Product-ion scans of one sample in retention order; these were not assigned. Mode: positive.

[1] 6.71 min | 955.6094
strong (>30%): 480.306 518.319 522.354
medium (5-30%): 104.113 184.074 339.285 438.294 459.242 462.298 481.314 482.358 483.361 496.339 504.341 519.323 520.337 521.342 523.354
weak (<5%): 258.104 439.295 497.336 502.280 502.320 544.332

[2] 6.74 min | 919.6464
strong (>30%): 482.357
medium (5-30%): 104.110 339.288 438.295 480.306 481.311 483.361
weak (<5%): 340.293 439.298 462.296 484.363

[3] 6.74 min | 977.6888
strong (>30%): 482.358 496.336 544.334
medium (5-30%): 104.110 184.075 480.340 483.362 497.340 518.319 522.353 545.340 977.687
weak (<5%): 105.117 478.331 481.339 484.361 485.255 498.338 504.339 505.349 523.360 975.663

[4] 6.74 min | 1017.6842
strong (>30%): 496.337 522.353 1017.687
medium (5-30%): 104.111 184.074 497.339 523.356 544.336
weak (<5%): 482.358 498.342 504.342 518.318 519.330 524.355 545.339 599.438 625.460

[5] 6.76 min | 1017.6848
strong (>30%): 496.336 522.353 1017.686
medium (5-30%): 104.111 184.076 480.340 497.338 518.322 523.355 544.332
weak (<5%): 478.332 482.351 498.347 502.327 504.326 524.359 545.337

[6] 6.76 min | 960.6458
strong (>30%): 480.342 522.352
medium (5-30%): 104.111 481.345 482.356 483.360 523.356
weak (<5%): 184.074 524.359

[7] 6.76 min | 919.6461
strong (>30%): 480.342
medium (5-30%): 481.346 482.354
weak (<5%): 104.111 483.359

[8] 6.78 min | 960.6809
strong (>30%): 480.342
medium (5-30%): 481.346 482.355 522.352 960.684
weak (<5%): 104.111 483.359

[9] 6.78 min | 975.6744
strong (>30%): 480.342 496.337
medium (5-30%): 104.110 184.075 481.346 482.354 497.340 502.326 975.675
weak (<5%): 478.326 483.361 498.342 503.330 522.350 544.336

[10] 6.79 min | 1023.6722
strong (>30%): 502.326 544.336 545.343
medium (5-30%): 104.111 443.257 485.266 496.338 503.329 504.340 518.320 522.348 523.351 546.349 1023.675
weak (<5%): 480.342 481.346 486.268 497.332 505.338 626.465 1019.677

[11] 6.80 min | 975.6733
strong (>30%): 480.343 496.335
medium (5-30%): 104.112 184.074 481.344 482.356 497.340 502.327 518.321 975.676
weak (<5%): 443.249 478.329 483.365 498.340 503.320 504.343 522.350 544.335 599.440

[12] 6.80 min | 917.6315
strong (>30%): 480.342
medium (5-30%): 104.112 481.345 482.356
weak (<5%): 339.285 438.307 502.320

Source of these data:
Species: Mus musculus
Instrument: maXis 4G
Preparation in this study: Samples extracted with methanol-water (7:3) with sulfadimethoxine internal standard; reverse phase C18 LC-MS on a maXis qTOF, positive electrospray.
Material: stomach
Extract: methanol-water (7:3)
Treatment: taurocholic acid gavage
Study: Bile acids gavage experiment
